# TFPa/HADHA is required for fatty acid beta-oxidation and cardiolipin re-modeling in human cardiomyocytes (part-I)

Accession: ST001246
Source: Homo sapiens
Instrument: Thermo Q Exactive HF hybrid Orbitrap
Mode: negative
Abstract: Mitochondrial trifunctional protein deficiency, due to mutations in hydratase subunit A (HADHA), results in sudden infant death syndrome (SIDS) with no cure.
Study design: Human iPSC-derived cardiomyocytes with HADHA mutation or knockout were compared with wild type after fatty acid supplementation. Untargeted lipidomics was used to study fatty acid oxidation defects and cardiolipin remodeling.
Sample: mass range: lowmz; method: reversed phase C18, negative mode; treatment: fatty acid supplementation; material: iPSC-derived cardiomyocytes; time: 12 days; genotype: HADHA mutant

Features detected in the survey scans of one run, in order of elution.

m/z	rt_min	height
493.360	6.21	2.2e5
393.295	6.21	2.2e5
304.246	6.21	2.2e5
838.561	6.21	2.1e5
311.169	6.21	2.0e5
420.323	6.21	2.0e5
584.519	6.21	1.8e5
563.399	6.21	1.6e5
844.481	6.21	1.5e5
116.933	6.21	1.4e5
840.577	6.22	2.7e5
819.641	6.22	1.9e5
127.000	6.22	7.9e5
627.477	6.22	3.0e5
450.315	6.23	4.8e5
857.677	6.23	2.6e5
654.552	6.24	2.6e5
253.217	6.24	1.5e5
650.574	6.25	1.1e6
636.558	6.25	9.8e5
750.543	6.25	3.7e5
898.656	6.25	3.2e5
279.233	6.25	2.1e5
368.247	6.25	1.4e5
626.530	6.26	4.6e5
109.039	6.26	3.9e5
805.622	6.26	1.9e5
875.688	6.26	1.4e5
115.919	6.26	6.8e5
653.551	6.26	5.7e5
118.040	6.26	4.9e5
889.703	6.26	4.8e5
662.574	6.26	2.6e5
146.965	6.26	2.2e5
804.614	6.26	2.0e5
842.630	6.26	2.0e5
345.137	6.26	1.7e5
202.987	6.26	1.6e5
755.580	6.27	5.5e5
120.055	6.27	4.2e5
676.589	6.27	2.1e5
882.660	6.27	1.8e5
114.935	6.27	1.8e5
212.129	6.28	7.6e5
665.528	6.28	1.8e5
846.565	6.30	3.1e5
816.614	6.30	1.5e5
134.893	6.31	9.8e5
860.580	6.31	6.8e5
878.502	6.31	5.2e5
194.644	6.31	4.3e5
830.629	6.31	3.7e5
136.891	6.31	3.7e5
701.538	6.31	2.7e5
687.521	6.31	2.5e5
194.650	6.31	2.3e5
841.577	6.31	2.3e5
194.895	6.31	2.1e5
155.070	6.31	2.0e5
212.097	6.31	1.6e5
339.200	6.32	1.5e5
294.179	6.32	1.5e5
212.059	6.34	3.9e5
702.605	6.34	3.0e5
804.592	6.35	3.4e5
688.589	6.35	2.3e5
847.567	6.35	1.5e5
114.935	6.36	1.6e5
465.326	6.36	1.4e5
806.630	6.36	1.4e6
156.980	6.37	2.1e5
898.656	6.38	9.3e5
212.131	6.38	7.4e5
612.557	6.38	6.6e5
792.614	6.38	5.5e5
884.640	6.38	4.0e5
629.549	6.38	3.9e5
212.022	6.38	3.8e5
609.558	6.38	3.5e5
1192.795	6.38	2.9e5
834.565	6.38	1.5e5
1178.777	6.38	1.4e5
626.574	6.39	6.6e5
766.577	6.39	4.4e5
623.574	6.39	2.8e5
1166.780	6.39	2.5e5
211.229	6.39	1.8e5
529.463	6.39	1.4e6
212.015	6.39	5.7e5
602.530	6.39	2.7e5
114.935	6.39	1.8e5
367.244	6.42	6.7e5
394.263	6.42	5.5e5
116.927	6.42	4.4e5
832.645	6.42	3.3e5
725.606	6.42	2.6e5
784.549	6.42	2.5e5
698.587	6.42	2.2e5
818.630	6.42	2.0e5
708.616	6.42	1.5e5
722.632	6.42	1.5e5
139.006	6.42	4.3e5
101.932	6.42	3.9e5
146.965	6.42	3.4e5
134.035	6.42	2.2e5
819.636	6.42	1.9e5
699.591	6.42	1.6e5
145.051	6.43	1.5e5
862.595	6.43	1.4e5
212.019	6.44	8.2e5
159.066	6.44	2.1e5
215.897	6.45	1.5e5
208.352	6.45	1.4e5
689.537	6.46	6.3e5
121.028	6.46	1.4e5
344.135	6.47	9.8e5
810.565	6.47	6.2e5
451.311	6.47	1.4e5
272.096	6.48	1.7e5
449.313	6.48	1.5e6
766.577	6.48	6.6e5
134.893	6.48	5.7e5
423.421	6.48	2.7e5
638.573	6.48	2.3e5
182.140	6.48	2.1e5
828.487	6.48	1.8e5
702.604	6.48	1.8e5
136.891	6.48	1.6e5
605.446	6.48	1.5e5
492.362	6.49	1.1e6
626.573	6.49	5.2e5
612.558	6.49	4.9e5
796.553	6.49	3.8e5
878.591	6.49	2.4e5
688.589	6.49	2.0e5
345.137	6.49	1.9e5
624.558	6.49	1.8e5
864.575	6.49	1.5e5
629.548	6.49	1.5e5
473.283	6.49	1.5e5
703.608	6.49	1.5e5
297.244	6.49	1.4e5
208.350	6.49	1.4e5
862.656	6.49	1.4e5
212.016	6.51	6.9e5
212.926	6.51	2.4e5
211.228	6.51	2.2e5
847.645	6.52	3.1e5
577.415	6.52	2.0e5
822.603	6.53	4.1e5
953.695	6.53	3.1e5
939.680	6.53	3.1e5
860.686	6.53	1.9e5
171.102	6.53	1.5e5
127.000	6.55	9.0e5
208.353	6.55	1.4e5
704.558	6.55	1.4e6
645.510	6.55	1.3e6
689.537	6.55	1.2e6
212.129	6.55	7.3e5
797.654	6.55	5.3e5
663.522	6.55	4.9e5
223.028	6.55	2.5e5
217.923	6.55	1.8e5
677.537	6.56	8.8e5
239.059	6.56	8.1e5
313.078	6.56	4.8e5
830.609	6.56	4.0e5
165.040	6.56	3.8e5
750.545	6.56	1.9e5
118.003	6.56	1.9e5
212.097	6.56	1.5e5
215.009	6.57	1.4e5
212.135	6.58	3.1e5
215.897	6.58	1.6e5
341.128	6.59	1.4e5
685.542	6.60	1.5e6
671.526	6.60	8.8e5
769.624	6.61	9.3e5
848.643	6.61	6.2e5
716.557	6.61	4.8e5
874.657	6.62	8.1e5
860.640	6.62	4.0e5
132.365	6.62	3.4e5
834.625	6.62	2.3e5
821.634	6.62	2.2e5
114.935	6.62	1.9e5
132.369	6.62	1.8e5
132.616	6.62	1.5e5
927.679	6.62	1.4e5
212.093	6.62	2.8e5
913.664	6.62	2.0e5
116.024	6.63	2.2e5
212.927	6.63	1.8e5
565.440	6.63	1.6e5
715.553	6.64	7.7e5
875.659	6.64	5.8e5
716.598	6.64	5.7e5
743.615	6.64	5.2e5
740.643	6.64	3.7e5
861.643	6.64	2.3e5
726.626	6.64	2.2e5
897.708	6.64	1.7e5
212.021	6.65	4.9e5
226.090	6.65	1.7e5
212.065	6.65	8.3e5
886.655	6.65	1.4e5
717.601	6.66	4.8e5
900.671	6.66	2.7e5
690.581	6.66	2.4e5
744.618	6.66	2.2e5
714.627	6.66	1.8e5
680.621	6.66	1.4e5
212.132	6.67	8.0e5
822.604	6.67	2.7e5
212.015	6.68	5.4e5
212.056	6.68	2.5e5
212.097	6.68	1.7e5
603.477	6.69	6.3e5
114.935	6.70	2.1e5
211.229	6.71	2.1e5
212.926	6.71	2.0e5
368.247	6.73	2.2e5
119.946	6.73	2.0e5
127.000	6.74	1.4e6
115.919	6.74	1.2e6
146.965	6.74	1.1e6
116.927	6.74	1.0e6
139.006	6.74	8.2e5
101.932	6.74	6.9e5
303.233	6.74	4.7e5
130.040	6.74	4.0e5
325.184	6.74	3.8e5
746.572	6.74	3.7e5
285.222	6.74	3.4e5
807.611	6.74	2.4e5
311.169	6.74	2.4e5
692.546	6.74	2.4e5
160.973	6.74	2.0e5
282.252	6.74	2.0e5
473.282	6.74	2.0e5
619.462	6.74	1.9e5
102.931	6.74	1.7e5
742.576	6.74	1.5e5
123.055	6.74	1.5e5
777.593	6.74	1.4e5
116.920	6.74	1.4e5
706.527	6.74	9.6e5
119.024	6.74	2.6e5
854.589	6.74	2.5e5
656.512	6.74	2.2e5
171.067	6.74	1.8e5
379.269	6.74	1.5e5
339.200	6.74	1.5e5
840.577	6.75	2.0e5
715.552	6.76	3.7e5
859.692	6.76	2.5e5
359.153	6.76	2.2e5
175.888	6.76	2.1e5
157.051	6.76	2.0e5
163.384	6.76	1.8e5
212.134	6.77	6.3e5
729.568	6.77	5.8e5
874.712	6.77	1.9e5
136.891	6.77	1.7e5
134.893	6.78	3.4e5
596.563	6.80	1.3e6
873.708	6.80	3.8e5
527.447	6.80	2.2e5
871.661	6.81	1.3e6
798.603	6.81	9.0e5
848.579	6.81	3.5e5
847.692	6.81	2.2e5
195.148	6.81	1.6e5
141.000	6.81	5.2e5
212.925	6.81	1.9e5
211.229	6.81	1.7e5
405.304	6.81	1.4e5
657.506	6.82	1.4e5
255.073	6.82	1.4e5
678.605	6.83	1.2e6
664.589	6.83	1.0e6
854.673	6.83	9.1e5
752.551	6.83	8.5e5
862.595	6.83	7.1e5
872.668	6.83	6.3e5
806.607	6.83	5.7e5
808.668	6.83	4.0e5
968.651	6.83	2.1e5
114.935	6.83	1.8e5
156.056	6.83	1.7e5
294.179	6.83	1.5e5
369.159	6.83	1.4e5
842.673	6.84	1.3e6
818.629	6.84	1.1e6
828.658	6.84	5.4e5
592.567	6.84	5.2e5
838.554	6.84	1.8e5
782.652	6.84	1.7e5
942.636	6.84	1.7e5
493.360	6.84	1.6e5
822.603	6.85	3.0e5
122.035	6.85	2.2e5
136.050	6.85	1.4e5
212.065	6.86	8.1e5
612.550	6.87	3.5e5
885.708	6.87	1.5e5
114.935	6.88	2.0e5
212.020	6.89	7.1e5
212.133	6.89	6.7e5
804.583	6.89	7.4e5
859.693	6.89	5.6e5
683.578	6.89	4.7e5
644.599	6.89	4.4e5
212.047	6.89	1.4e5
845.680	6.90	3.1e5
211.226	6.90	1.5e5
645.602	6.92	2.2e5
657.562	6.92	1.6e5
212.927	6.92	1.6e5
864.612	6.92	1.4e5
782.608	6.93	1.3e6
678.605	6.93	1.3e6
654.561	6.93	9.4e5
664.589	6.93	9.0e5
709.602	6.93	3.3e5
778.567	6.93	2.4e5
121.040	6.93	2.0e5
212.017	6.94	7.6e5
212.100	6.94	1.5e5
212.059	6.95	4.3e5
212.052	6.96	1.6e5
706.573	6.96	2.6e5
779.570	6.96	1.4e5
127.000	6.97	1.3e6
119.946	6.97	2.3e5
188.971	6.97	2.0e5
148.051	6.98	1.7e5
116.927	6.99	8.1e5
212.130	6.99	8.0e5
394.263	6.99	7.5e5
806.609	6.99	6.9e5
481.331	6.99	2.3e5
789.549	6.99	1.9e5
729.568	6.99	1.9e5
860.677	6.99	1.6e5
861.679	6.99	1.4e5
158.938	7.00	1.4e5
212.134	7.01	5.1e5
212.928	7.02	1.8e5
641.537	7.02	2.1e5
1194.811	7.02	1.8e5
141.000	7.03	4.9e5
212.086	7.04	9.4e5
673.542	7.04	3.6e5
681.526	7.05	2.7e5
212.097	7.05	1.8e5
691.553	7.05	9.1e5
687.558	7.05	5.9e5
313.078	7.05	3.3e5
239.059	7.05	3.2e5
165.040	7.05	2.2e5
115.919	7.06	1.0e6
730.577	7.06	6.8e5
134.035	7.06	2.4e5
210.059	7.06	2.0e5
805.586	7.06	1.7e5
116.920	7.06	1.5e5
215.899	7.07	1.5e5
208.351	7.07	1.4e5
692.556	7.08	3.6e5
682.527	7.08	1.4e5
212.128	7.08	4.7e5
838.596	7.08	3.2e5
107.024	7.08	1.8e5
713.573	7.08	1.7e5
814.552	7.08	1.6e5
146.965	7.09	9.3e5
159.975	7.09	7.6e5
101.932	7.09	5.7e5
156.980	7.09	3.6e5
122.035	7.09	2.3e5
220.020	7.09	1.9e5
158.938	7.09	1.7e5
724.647	7.10	5.3e5
109.039	7.10	3.7e5
824.614	7.10	2.9e5
508.349	7.10	1.8e5
832.624	7.11	1.0e6
700.603	7.11	6.8e5
727.622	7.11	6.5e5
701.606	7.11	5.1e5
710.631	7.11	3.9e5
841.574	7.11	1.5e5
141.000	7.13	5.0e5
211.230	7.13	1.5e5
698.631	7.13	1.8e5
674.587	7.13	1.8e5
115.919	7.14	9.7e5
116.927	7.14	7.1e5
